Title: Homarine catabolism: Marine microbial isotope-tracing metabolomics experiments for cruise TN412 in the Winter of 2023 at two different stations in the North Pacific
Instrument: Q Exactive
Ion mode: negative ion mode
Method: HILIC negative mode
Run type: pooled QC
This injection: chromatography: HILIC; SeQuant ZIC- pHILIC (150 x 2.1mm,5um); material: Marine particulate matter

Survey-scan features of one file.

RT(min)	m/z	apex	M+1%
17.58	193.073	5.1e4	-
17.58	200.057	4.6e4	-
17.58	212.236	4.1e4	-
17.61	61.017	3.5e5	-
17.61	132.039	6.2e4	-
17.61	72.992	4.4e4	-
17.63	136.891	4.4e4	-
17.65	134.894	1.4e5	-
17.66	194.905	2.2e5	-
17.66	137.940	1.5e5	-
17.66	99.925	9.8e4	-
17.68	118.926	8.7e4	-
17.71	117.928	2.8e5	-
17.71	114.933	1.4e5	-
17.75	61.017	2.0e5	-
17.75	195.905	4.0e4	-
17.77	174.066	4.3e4	-
17.80	161.082	5.3e4	-
17.82	61.036	5.3e4	-
17.86	241.923	3.9e4	-
17.88	257.948	3.8e4	-
17.89	135.944	3.4e5	-
17.91	160.062	5.6e4	-
17.91	158.046	5.3e4	-
17.91	184.937	5.1e4	-
17.91	203.093	5.0e4	-
17.91	94.040	4.3e4	-
17.91	110.024	3.9e4	-
17.93	61.027	5.5e4	-
17.94	322.919	3.7e4	-
18.02	61.002	1.2e5	-
18.02	76.003	4.6e4	-
18.05	261.913	3.9e4	-
18.07	230.967	4.7e4	-
18.08	61.027	5.3e4	-
18.11	185.083	4.5e4	-
18.11	207.953	4.0e4	-
18.16	263.912	4.4e4	-
18.17	61.027	6.4e4	-
18.19	61.004	4.0e4	-
18.22	61.016	3.4e5	-
18.22	214.933	4.8e4	-
18.22	254.913	4.6e4	-
18.24	61.017	2.4e5	-
18.24	211.912	3.8e4	-
18.25	133.984	1.5e5	-
18.28	135.030	5.5e4	-
18.28	160.062	4.8e4	-
18.28	151.050	4.4e4	-
18.28	228.089	4.3e4	-
18.28	158.046	3.9e4	-
18.28	203.093	3.8e4	-
18.31	122.035	3.1e5	-
18.31	177.078	1.1e5	-
18.31	144.056	1.1e5	-
18.31	184.062	6.2e4	-
18.31	174.067	4.7e4	-
18.31	135.067	4.5e4	-
18.31	115.029	4.2e4	-
18.33	212.132	4.5e4	-
18.38	84.027	4.4e4	-
18.39	110.043	7.4e4	-
18.39	76.987	5.3e4	-
18.39	112.039	4.3e4	-
18.41	173.977	4.0e4	-
18.41	183.067	3.9e4	-
18.44	90.009	1.7e5	-
18.44	211.913	4.6e4	-
18.46	214.081	1.0e5	-
18.47	61.027	5.5e4	-
18.54	87.019	4.5e4	-
18.60	61.027	6.7e4	-
18.61	161.082	3.9e4	-
18.63	61.017	3.1e5	-
18.63	188.057	4.7e4	-
18.63	165.077	4.6e4	-
18.63	117.045	3.7e4	-
18.65	214.933	3.8e4	-
18.66	245.914	5.9e4	-
18.66	145.097	5.1e4	-
18.74	122.035	2.7e5	-
18.74	210.078	5.5e4	-
18.74	196.062	4.5e4	-
18.74	228.089	4.0e4	-
18.74	116.034	4.0e4	-
18.75	61.027	6.6e4	-
18.75	112.998	4.1e4	-
18.77	211.912	7.1e4	-
18.77	169.097	4.2e4	-
18.79	61.005	3.7e4	-
18.82	212.236	4.2e4	-
18.83	220.944	4.6e4	-
18.85	134.981	1.8e5	-
18.85	133.984	1.6e5	-
18.88	98.035	5.7e4	-
18.88	76.987	5.2e4	-
18.90	76.003	4.3e4	-
18.91	151.050	5.0e4	-
18.91	171.138	4.1e4	-
18.91	200.094	3.8e4	-
